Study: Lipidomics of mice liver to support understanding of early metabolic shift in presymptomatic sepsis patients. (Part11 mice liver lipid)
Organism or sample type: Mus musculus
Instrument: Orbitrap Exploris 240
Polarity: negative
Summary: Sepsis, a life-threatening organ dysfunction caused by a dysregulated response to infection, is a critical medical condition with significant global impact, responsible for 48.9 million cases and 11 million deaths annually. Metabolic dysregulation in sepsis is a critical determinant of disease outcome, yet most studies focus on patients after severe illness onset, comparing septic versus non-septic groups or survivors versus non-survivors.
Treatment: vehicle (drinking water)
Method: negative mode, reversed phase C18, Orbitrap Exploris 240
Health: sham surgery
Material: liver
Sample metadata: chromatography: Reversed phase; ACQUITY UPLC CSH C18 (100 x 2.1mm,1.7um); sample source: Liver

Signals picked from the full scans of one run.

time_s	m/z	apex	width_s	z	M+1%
625	900.521	4.3e5	12	-	-
625	817.157	2.6e5	8	-	-
625	491.359	2.2e5	16	-	-
625	1086.129	2.1e5	6	1	91
625	913.480	1.9e5	14	-	-
625	827.498	1.3e5	14	-	-
625	971.443	1.1e5	15	-	-
625	888.469	1.1e5	16	-	-
625	949.458	1.0e5	4	-	-
625	960.474	6.9e4	6	-	-
625	203.082	2.3e5	9	-	-
625	907.207	2.2e5	9	1	86
625	965.195	2.2e5	6	1	63
625	920.462	1.8e5	7	-	-
625	461.116	8.7e4	10	-	-
625	1116.431	8.4e4	18	-	-
625	916.468	8.2e4	7	-	-
625	950.508	8.1e4	5	-	-
625	728.110	7.9e4	5	-	-
625	789.145	7.7e4	5	-	-
625	1110.414	7.2e4	5	-	-
626	851.511	4.3e5	14	-	-
626	766.612	3.8e5	5	-	-
626	819.155	2.7e5	7	1	40
626	954.458	2.6e5	16	-	-
626	343.995	2.2e5	16	-	-
626	892.484	2.1e5	18	-	-
626	919.494	1.5e5	16	-	-
626	957.464	1.4e5	11	-	-
626	1175.151	1.1e5	5	-	-
626	1038.424	9.3e4	5	-	-
626	893.155	7.8e4	6	-	-
626	876.145	7.0e4	7	-	-
627	886.484	4.6e5	16	-	-
627	901.522	2.6e5	10	-	-
627	911.465	2.3e5	13	-	-
627	818.159	2.0e5	9	-	-
627	948.457	1.8e5	13	-	-
627	981.466	1.7e5	15	-	-
627	893.610	1.1e5	13	-	-
627	866.464	1.1e5	11	-	-
627	1139.231	1.0e5	5	-	-
627	910.207	1.0e5	7	-	-
627	727.106	1.0e5	8	-	-
627	914.472	2.7e5	12	1	63
627	201.071	2.1e5	12	-	-
627	882.522	2.1e5	11	-	-
627	1048.238	1.5e5	10	-	-
627	1011.481	1.0e5	18	-	-
627	1156.413	9.1e4	14	-	-
627	492.361	8.6e4	5	-	-
628	225.025	3.8e5	9	-	-
628	826.495	3.0e5	15	-	-
628	904.520	2.3e5	14	-	-
628	203.074	2.2e5	11	-	-
628	830.541	1.5e5	8	-	-
628	979.500	1.3e5	7	-	-
628	1048.445	1.2e5	18	-	-
628	277.184	1.2e5	13	-	-
628	1150.130	8.4e4	8	-	-
629	1051.249	4.3e5	11	1	92
629	203.087	4.1e5	11	-	-
629	912.469	2.2e5	12	-	-
629	971.508	2.0e5	14	-	-
629	908.467	1.5e5	17	-	-
629	982.463	1.4e5	14	-	-
629	894.485	1.0e5	17	-	-
629	825.500	3.2e5	16	-	-
629	1153.131	1.4e5	12	-	-
629	899.504	1.1e5	14	-	-
629	968.502	1.1e5	11	-	-
629	227.495	1.0e5	10	-	-
629	921.467	7.9e4	12	-	-
630	224.027	4.3e5	9	-	-
630	865.509	4.1e5	14	1	28
630	852.514	2.2e5	16	-	-
630	978.496	2.1e5	12	-	-
630	953.471	2.0e5	11	-	-
630	1040.228	9.7e4	9	-	-
630	922.461	9.2e4	13	-	-
630	1021.458	9.0e4	8	-	-
631	881.523	2.9e5	13	-	-
631	829.534	2.7e5	14	-	-
631	837.535	1.9e5	8	-	-
631	887.486	1.9e5	17	-	-
631	942.565	1.4e5	12	-	-
631	1167.121	1.4e5	14	-	-
631	1010.477	1.3e5	16	-	-
631	949.458	9.4e4	6	-	-
631	1050.250	9.3e4	10	-	-
631	918.487	2.3e5	17	-	-
631	1022.218	1.6e5	10	-	-
631	944.443	8.7e4	7	-	-
632	1094.441	3.2e5	18	1	60
632	948.508	2.1e5	17	1	80
632	421.226	2.0e5	16	1	26
632	930.520	1.3e5	12	-	-
632	1055.248	1.0e5	10	-	-
632	1151.131	1.0e5	10	-	-
632	804.574	1.0e5	5	-	-
632	1038.230	8.9e4	7	-	-
632	909.473	8.8e4	7	-	-
632	840.471	8.6e4	11	-	-
632	1049.454	7.8e4	9	-	-
633	1033.474	2.4e5	18	-	-
633	996.501	1.7e5	15	-	-
633	1027.173	1.3e5	7	1	88
633	1044.434	7.8e4	7	-	-
633	893.487	1.1e5	7	-	-
633	1016.493	9.9e4	7	-	-
633	1168.120	8.4e4	7	1	83
633	1102.214	7.0e4	6	-	-
633	1058.479	6.8e4	10	-	-
634	249.978	2.8e5	9	-	-
634	239.949	2.2e5	3	-	-
634	970.439	1.5e5	16	-	-
634	225.897	1.3e5	3	-	-
634	1174.151	1.2e5	8	1	115
634	1069.218	1.2e5	11	1	73
634	1087.425	1.0e5	6	-	-
634	956.455	1.0e5	16	-	-
634	271.921	9.9e4	7	-	-
634	512.166	9.4e4	7	-	-
634	1139.144	8.3e4	6	-	-
634	1224.398	8.0e4	6	-	-
634	972.513	7.0e4	8	-	-
634	1164.123	1.7e5	14	1	114
634	1162.430	1.6e5	19	1	61
634	1022.447	1.4e5	18	1	53
634	1101.464	1.2e5	8	-	-
634	596.102	8.7e4	8	-	-
635	1145.199	1.9e5	16	1	98
635	595.101	1.2e5	7	-	-
635	986.473	9.9e4	17	1	58
635	1139.231	9.2e4	6	1	90
635	864.612	8.5e4	13	-	-
637	860.541	1.9e5	9	1	65
637	922.513	1.3e5	8	-	-
637	990.500	9.6e4	7	1	51
638	894.156	7.5e4	12	-	-
639	965.195	7.7e4	15	1	95
640	200.859	2.8e5	5	-	-
640	893.155	1.0e5	11	-	-
641	584.526	1.0e5	13	1	42
648	868.606	6.8e4	13	-	-
648	200.859	1.4e5	4	-	-
650	786.369	3.8e5	9	1	49
650	221.842	3.6e5	156	-	-
650	780.337	2.6e5	11	1	38
650	257.819	1.6e5	156	-	-
650	799.347	1.2e5	11	-	-
650	263.889	9.1e4	56	-	-
650	223.840	8.0e4	31	-	-
650	271.921	7.2e4	13	-	-
652	705.512	3.7e5	9	-	-
652	774.502	1.5e5	9	-	-
652	819.594	1.0e5	15	-	-
652	764.581	8.9e4	13	-	-
652	749.479	7.6e4	9	1	51
652	722.502	7.4e4	10	-	-
652	924.508	7.2e4	11	-	-
652	313.054	7.0e4	51	-	-
652	879.516	1.8e5	12	-	-
652	821.481	1.5e5	9	1	46
652	1002.454	1.3e5	12	-	-
652	772.502	8.7e4	9	-	-
652	801.345	8.0e4	11	1	48
652	695.485	7.5e4	9	1	49
653	789.370	1.2e5	9	-	-
653	504.135	1.2e5	33	-	-
653	704.515	8.3e4	11	-	-
654	773.499	3.8e5	9	-	-
654	494.245	2.8e5	15	-	-
654	941.488	2.5e5	11	-	-
654	880.606	2.2e5	12	1	54
654	1008.471	2.0e5	13	-	-
654	706.515	1.8e5	9	1	22
654	868.485	1.0e5	10	1	51
654	1076.459	9.2e4	13	1	54
654	878.513	3.8e5	11	-	-
654	924.594	3.1e5	13	1	56
654	840.507	1.9e5	11	1	46
654	1070.442	1.2e5	13	-	-
654	512.166	1.0e5	16	1	27
654	801.500	1.0e5	11	-	-
654	743.139	9.9e4	9	1	66
654	1138.430	9.3e4	12	1	66
654	308.907	9.1e4	154	-	-
654	802.496	9.0e4	11	1	41
654	947.506	8.0e4	11	-	-
655	818.591	2.0e5	13	-	-
655	228.960	1.7e5	45	-	-
655	254.957	1.5e5	31	-	-
655	862.487	1.3e5	11	1	53
655	904.509	1.1e5	13	1	60
655	992.580	9.7e4	13	1	60
655	779.479	7.8e4	11	-	-
655	876.520	7.3e4	9	1	55
655	208.977	7.0e4	23	-	-
655	1003.459	6.9e4	12	1	56
656	346.018	4.2e5	16	1	14
656	940.484	4.1e5	13	-	-
656	607.328	1.8e5	32	1	36
656	986.564	1.7e5	12	1	65
656	826.500	1.3e5	11	-	-
656	827.511	1.1e5	13	1	39
656	1009.474	1.0e5	11	1	36
656	1025.161	1.0e5	25	-	-
656	930.456	1.0e5	12	-	-
656	565.281	9.3e4	21	-	-
656	274.960	9.3e4	19	-	-
656	465.247	8.5e4	15	-	-
656	252.997	2.2e5	21	-	-
656	800.497	2.1e5	12	-	-
656	502.138	1.7e5	33	-	-
656	271.007	1.4e5	39	-	-
656	1026.162	1.1e5	24	-	-
656	203.087	9.6e4	14	-	-
657	946.501	1.5e5	12	-	-
657	491.359	1.2e5	12	1	31
657	894.488	7.5e4	14	-	-
658	846.577	1.1e5	12	-	-
658	1054.551	1.1e5	12	-	-
658	1071.166	6.9e4	9	1	76
659	750.544	3.9e5	11	1	51
660	341.049	3.9e5	155	-	-
660	842.531	9.9e4	11	1	49
662	769.557	1.6e5	13	-	-
662	205.840	4.0e5	20	-	-
662	207.837	3.9e5	28	-	-
662	215.868	3.3e5	3	-	-
662	249.978	2.3e5	3	-	-
662	229.920	2.1e5	3	-	-
662	217.866	2.0e5	8	-	-
662	255.822	1.6e5	154	-	-
662	239.949	1.6e5	17	-	-
662	225.897	1.5e5	3	-	-
662	204.974	1.4e5	150	-	-
662	209.834	1.4e5	29	-	-
662	231.918	1.2e5	23	-	-
662	220.814	8.8e4	28	-	-
662	218.817	8.5e4	62	-	-
662	352.854	7.3e4	3	-	-
668	790.596	1.1e5	18	1	55
668	1027.161	1.1e5	11	1	65
670	805.557	1.2e5	12	1	31
673	844.607	8.6e4	16	1	54
673	868.606	2.8e5	14	-	-
673	804.553	2.3e5	12	-	-
675	869.610	1.5e5	14	1	31
682	744.139	7.8e4	11	-	-
684	200.859	2.1e5	3	-	-
684	988.046	7.3e4	9	1	80
685	743.139	1.3e5	11	-	-
685	977.153	1.3e5	11	1	88
689	200.859	2.7e5	3	-	-
693	729.512	7.2e4	10	1	40
693	801.473	7.0e4	11	1	58
693	780.554	4.2e5	13	1	48
693	800.340	1.5e5	11	1	48
701	844.607	3.9e5	13	1	52
701	792.554	2.8e5	11	1	48
704	836.541	9.8e4	13	1	54
704	1027.160	7.3e4	17	-	-
705	898.513	7.0e4	11	1	45
707	1025.161	8.8e4	17	-	-
707	242.898	8.5e4	119	-	-
709	200.859	2.2e5	4	-	-
711	826.356	7.5e4	13	-	-
712	352.854	1.3e5	4	-	-
712	239.949	1.2e5	3	-	-
712	361.889	1.1e5	3	-	-
712	828.354	8.8e4	13	1	42
712	221.889	8.3e4	4	-	-
712	420.841	7.7e4	7	1	41
714	882.622	1.1e5	13	1	59
715	818.531	9.0e4	11	1	51
717	235.926	3.1e5	3	-	-
717	225.897	1.7e5	3	-	-
717	217.866	1.7e5	3	-	-
717	200.859	1.4e5	3	-	-
717	231.931	1.4e5	3	-	-
717	225.798	7.8e4	3	-	-
717	297.869	7.3e4	66	-	-
718	249.978	3.7e5	3	1	10
718	215.868	2.5e5	3	-	-
718	352.853	2.2e5	3	-	-
718	239.949	2.2e5	3	-	-
718	261.892	1.7e5	22	-	-
718	229.920	1.7e5	3	-	-
718	303.939	1.3e5	3	-	-
718	231.918	1.3e5	3	1	19
718	313.968	1.1e5	3	-	-
718	361.890	1.0e5	3	-	-
718	365.884	9.1e4	3	-	-
718	219.892	8.0e4	18	-	-
718	252.927	7.9e4	3	-	-
718	241.946	7.8e4	5	-	-
718	305.936	7.3e4	5	-	-
718	512.166	7.3e4	10	-	-
718	349.944	7.0e4	3	-	-
720	906.622	1.4e5	14	1	58
720	830.647	1.3e5	13	1	26
720	816.612	7.9e4	17	1	57
721	803.628	2.7e5	15	1	51
721	776.559	9.0e4	13	1	60
722	829.644	2.3e5	13	-	-
723	848.542	9.2e4	13	1	52
725	1011.200	1.2e5	12	1	81
725	200.859	3.4e5	4	-	-
725	249.978	2.3e5	5	-	-
725	225.798	8.1e4	7	-	-
729	806.591	2.6e5	15	1	51
730	1025.162	9.4e4	13	1	94
741	418.894	7.0e4	134	-	-
743	502.859	1.6e5	155	-	-
745	200.859	9.5e4	3	-	-
747	727.547	1.1e5	11	-	-
749	726.544	1.7e5	14	-	-
749	434.872	1.3e5	153	-	-
750	856.662	1.6e5	13	1	35
750	901.597	1.1e5	16	-	-
750	777.473	8.0e4	11	1	51
751	776.341	1.3e5	13	-	-
751	778.338	1.3e5	12	1	49
751	962.564	1.1e5	16	1	48
751	1030.550	8.3e4	14	-	-
751	706.821	7.5e4	70	-	-
752	1040.229	7.0e4	9	1	36
753	1046.125	3.6e5	8	1	63
753	1044.126	2.4e5	10	1	79
753	1054.156	1.6e5	5	1	74
753	756.555	1.4e5	13	-	-
753	1036.096	1.4e5	7	1	79
753	200.859	1.2e5	6	-	-
753	225.798	9.4e4	4	-	-
753	489.828	7.9e4	3	-	-
753	855.659	2.7e5	14	-	-
753	900.594	2.1e5	17	-	-
754	1039.229	1.3e5	11	-	-
755	968.581	6.9e4	16	1	52
755	829.643	1.1e5	17	1	45
762	235.926	3.3e5	3	-	-
762	239.949	2.4e5	3	-	-
762	200.859	1.8e5	5	-	-
762	225.897	1.3e5	3	-	-
762	241.947	1.0e5	4	-	-
762	1101.090	9.5e4	9	-	-
762	1100.089	8.1e4	8	-	-
762	1103.088	7.4e4	8	-	-
762	1094.058	7.0e4	5	-	-
762	313.968	6.8e4	3	-	-
762	365.884	6.8e4	4	-	-
763	1003.170	1.8e5	11	1	56
764	1081.170	2.4e5	12	-	-
764	1079.188	1.5e5	11	-	-
764	1001.172	1.3e5	12	1	87
764	1084.163	1.1e5	13	-	-
764	1014.199	1.0e5	12	1	54
764	1102.088	9.0e4	9	-	-
765	1011.200	1.9e5	13	1	94
765	316.887	7.4e4	71	-	-
765	1092.059	7.3e4	11	-	-
765	1029.191	6.9e4	11	1	102
766	1080.188	1.5e5	13	-	-
766	794.570	2.8e5	12	1	52
767	200.859	1.8e5	4	-	-
770	228.846	9.4e4	26	-	-
772	818.570	1.5e5	13	1	49
773	610.541	1.7e5	13	-	-
774	600.512	7.8e4	13	1	41
776	611.544	6.9e4	13	-	-
777	882.622	2.4e5	15	1	51
782	1102.088	9.9e4	5	-	-
782	1100.089	8.7e4	8	1	83
783	1028.192	2.0e5	5	1	103
783	728.560	1.5e5	9	-	-
784	1079.187	2.7e5	6	1	85
784	494.106	1.6e5	8	-	-
784	361.890	7.6e4	4	-	-
784	1024.178	6.9e4	5	-	-
784	875.145	2.7e5	7	1	81
784	762.369	2.5e5	6	-	-
784	753.344	2.2e5	6	-	-
784	1001.172	1.9e5	7	1	90
784	492.109	1.3e5	9	1	37
784	1063.137	1.0e5	7	-	-
785	1013.200	1.3e5	9	1	59
785	748.503	1.3e5	5	-	-
785	498.847	8.4e4	71	-	-
786	300.902	1.0e5	24	-	-
786	312.172	7.0e4	7	-	-
786	325.184	3.6e5	21	-	-
786	680.515	2.3e5	5	-	-
786	494.244	2.3e5	7	1	19
786	797.481	1.9e5	5	1	41
786	764.367	1.6e5	6	-	-
786	1116.211	1.3e5	4	-	-
786	1118.211	9.8e4	3	1	67
786	757.339	7.8e4	5	-	-
